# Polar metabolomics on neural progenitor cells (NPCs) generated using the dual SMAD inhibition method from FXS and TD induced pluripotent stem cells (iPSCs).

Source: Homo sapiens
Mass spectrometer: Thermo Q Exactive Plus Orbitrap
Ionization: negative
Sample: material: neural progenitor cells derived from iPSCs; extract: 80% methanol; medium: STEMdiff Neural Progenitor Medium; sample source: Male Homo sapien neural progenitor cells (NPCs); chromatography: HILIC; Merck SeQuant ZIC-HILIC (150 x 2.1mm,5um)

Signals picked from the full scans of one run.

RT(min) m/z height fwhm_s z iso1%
8.11 238.073 2.2e5 6 - -
8.11 283.095 2.2e5 3 - -
8.11 233.067 2.1e5 4 - -
8.11 235.074 1.9e5 4 - -
8.11 252.089 1.7e5 6 - -
8.11 227.093 1.7e5 8 - -
8.11 256.120 1.6e5 4 - -
8.11 225.078 1.6e5 4 - -
8.11 221.104 1.6e5 8 - -
8.11 96.044 1.6e5 21 - -
8.11 263.105 1.6e5 6 - -
8.11 265.121 1.5e5 6 - -
8.11 244.988 1.5e5 17 - -
8.11 234.063 1.5e5 4 - -
8.11 228.052 1.4e5 4 - -
8.11 272.115 1.4e5 6 - -
8.11 310.106 1.4e5 6 - -
8.14 319.027 2.6e5 7 - -
8.14 282.029 2.5e5 8 - -
8.14 91.039 2.1e5 20 - -
8.14 338.093 2.0e5 8 - -
8.14 124.987 1.8e5 6 - -
8.14 385.147 1.8e5 7 1 17
8.14 276.063 7.6e5 8 1 13
8.14 362.078 6.6e5 7 - -
8.14 481.164 2.4e5 11 1 18
8.14 444.115 1.4e5 8 - -
8.16 108.011 1.0e6 13 - -
8.16 132.867 6.2e5 34 - -
8.16 352.088 3.5e5 7 - -
8.16 144.001 3.4e5 15 - -
8.16 241.012 2.9e5 10 - -
8.16 423.095 2.2e5 11 1 18
8.16 422.120 2.2e5 8 1 18
8.16 102.055 1.8e5 6 - -
8.16 337.089 1.3e6 7 - -
8.16 459.170 4.3e5 13 1 25
8.16 270.065 1.4e5 8 - -
8.18 145.066 8.4e5 6 - -
8.18 101.071 8.0e5 13 - -
8.18 242.991 4.6e5 24 - -
8.18 126.002 2.3e5 7 - -
8.18 336.105 2.1e5 11 - -
8.18 292.059 2.0e5 11 - -
8.18 259.057 1.9e5 7 - -
8.21 145.055 1.1e6 8 - -
8.21 175.013 9.6e5 8 - -
8.21 175.098 8.4e5 8 - -
8.21 145.056 8.3e5 8 - -
8.21 175.048 6.9e5 13 - -
8.21 257.078 6.7e5 9 1 8
8.21 175.008 6.1e5 11 - -
8.21 175.002 5.2e5 6 - -
8.21 84.044 3.8e5 15 - -
8.21 291.131 3.2e5 7 1 25
8.21 145.117 3.0e5 11 - -
8.21 145.044 2.8e5 6 - -
8.21 196.054 2.4e5 7 - -
8.21 269.079 1.8e5 4 - -
8.21 392.064 1.6e5 7 - -
8.21 313.101 1.5e5 13 - -
8.21 306.111 1.4e5 4 - -
8.23 167.043 1.3e6 21 - -
8.23 94.028 8.1e5 32 - -
8.23 367.051 7.1e5 18 - -
8.23 300.039 6.7e5 9 - -
8.23 214.035 6.1e5 8 - -
8.23 123.030 5.4e5 10 - -
8.23 142.040 4.8e5 8 - -
8.23 123.901 4.7e5 14 - -
8.23 119.035 4.3e5 14 - -
8.23 79.029 4.2e5 4 - -
8.23 72.992 3.9e5 48 - -
8.23 134.046 3.4e5 8 - -
8.23 176.155 3.4e5 8 - -
8.23 126.018 3.4e5 42 - -
8.23 278.002 3.4e5 12 - -
8.23 259.095 3.2e5 17 - -
8.23 156.040 3.2e5 4 - -
8.23 374.053 3.0e5 11 1 14
8.23 145.005 2.6e5 7 - -
8.23 353.062 2.5e5 10 - -
8.23 234.991 2.4e5 14 - -
8.23 97.106 2.3e5 7 - -
8.23 95.060 2.3e5 30 - -
8.23 124.047 1.9e5 14 - -
8.23 103.039 1.9e5 6 - -
8.23 233.079 1.7e5 6 - -
8.23 273.042 1.6e5 6 - -
8.23 542.059 2.8e5 12 1 23
8.23 359.020 2.3e5 10 - -
8.23 359.066 2.0e5 8 - -
8.23 359.062 1.9e5 7 - -
8.23 329.079 1.8e5 10 - -
8.23 356.031 1.4e5 13 - -
8.25 116.024 1.3e6 7 - -
8.25 214.073 1.2e6 7 - -
8.25 201.077 1.2e6 7 - -
8.25 96.055 1.1e6 8 - -
8.25 213.089 1.1e6 7 - -
8.25 185.082 9.0e5 7 - -
8.25 212.093 8.4e5 7 - -
8.25 205.072 7.9e5 8 - -
8.25 838.135 7.9e5 10 1 34
8.25 253.002 7.6e5 13 - -
8.25 156.056 7.5e5 7 - -
8.25 211.073 7.3e5 7 - -
8.25 185.046 7.0e5 8 - -
8.25 204.088 6.9e5 8 - -
8.25 110.023 6.9e5 34 - -
8.25 158.071 6.9e5 7 - -
8.25 155.035 6.4e5 7 - -
8.25 148.062 6.0e5 6 - -
8.25 217.072 6.0e5 8 - -
8.25 162.030 5.9e5 7 - -
8.25 373.022 4.8e5 10 - -
8.25 180.077 4.4e5 7 - -
8.25 187.073 4.3e5 7 - -
8.25 207.088 4.1e5 6 - -
8.25 92.032 3.7e5 7 - -
8.25 212.057 3.6e5 7 - -
8.25 215.068 3.1e5 7 - -
8.25 186.041 3.1e5 6 - -
8.25 132.038 3.0e5 6 - -
8.25 122.023 2.9e5 8 - -
8.25 93.044 2.9e5 17 - -
8.25 860.116 2.8e5 6 - -
8.25 213.078 2.7e5 8 - -
8.25 176.065 2.5e5 7 - -
8.25 201.041 2.4e5 6 - -
8.25 320.127 1.7e5 4 - -
8.25 236.094 1.7e5 7 - -
8.25 275.089 1.6e5 20 - -
8.25 232.983 1.4e5 13 - -
8.25 350.049 1.4e5 8 - -
8.26 365.036 1.2e6 10 1 18
8.26 374.041 7.4e5 10 - -
8.26 322.021 4.3e5 7 - -
8.26 390.036 1.9e5 10 - -
8.28 210.078 1.2e6 8 - -
8.28 228.089 1.0e6 7 1 14
8.28 225.089 9.6e5 7 - -
8.28 200.057 9.5e5 17 - -
8.28 191.093 9.1e5 44 - -
8.28 193.072 9.1e5 6 - -
8.28 203.093 9.0e5 10 - -
8.28 164.082 8.3e5 30 - -
8.28 391.032 7.5e5 10 1 14
8.28 232.084 7.4e5 3 - -
8.28 237.089 7.3e5 6 - -
8.28 199.062 7.1e5 8 - -
8.28 229.084 6.8e5 7 - -
8.28 239.105 6.6e5 7 - -
8.28 255.100 6.5e5 4 - -
8.28 176.082 5.8e5 8 - -
8.28 357.027 5.8e5 12 - -
8.28 242.104 5.0e5 7 - -
8.28 223.073 4.7e5 7 - -
8.28 267.100 4.6e5 4 - -
8.28 108.032 4.5e5 13 - -
8.28 244.084 4.4e5 17 - -
8.28 437.020 4.4e5 8 - -
8.28 136.014 4.1e5 7 - -
8.28 227.068 3.9e5 6 - -
8.28 220.083 3.9e5 6 - -
8.28 187.081 3.8e5 17 - -
8.28 269.116 3.5e5 17 - -
8.28 273.111 3.2e5 13 - -
8.28 152.082 3.1e5 6 - -
8.28 238.084 2.9e5 11 - -
8.28 280.095 2.8e5 4 - -
8.28 242.068 2.8e5 7 - -
8.28 226.109 2.6e5 14 - -
8.28 238.073 2.5e5 16 - -
8.28 239.068 2.4e5 16 - -
8.28 240.100 2.3e5 14 - -
8.28 249.089 2.3e5 23 - -
8.28 250.084 2.3e5 4 - -
8.28 286.106 2.3e5 4 - -
8.28 224.057 1.8e5 8 - -
8.28 252.089 1.8e5 6 - -
8.28 279.100 1.8e5 13 - -
8.28 308.126 1.7e5 13 - -
8.28 297.110 1.6e5 7 - -
8.28 287.126 1.6e5 15 - -
8.28 272.115 1.6e5 7 - -
8.28 262.094 1.6e5 13 - -
8.28 247.095 1.5e5 15 - -
8.28 323.138 1.4e5 7 - -
8.28 343.076 1.1e6 11 1 14
8.28 372.031 2.8e5 8 - -
8.28 571.054 2.6e5 7 1 22
8.28 489.132 2.3e5 12 1 36
8.28 519.095 2.2e5 8 1 28
8.28 273.006 2.2e5 7 - -
8.28 389.013 2.1e5 8 - -
8.28 541.090 1.5e5 10 - -
8.30 278.998 7.0e5 17 - -
8.30 201.020 6.3e5 13 - -
8.30 378.072 4.3e5 10 - -
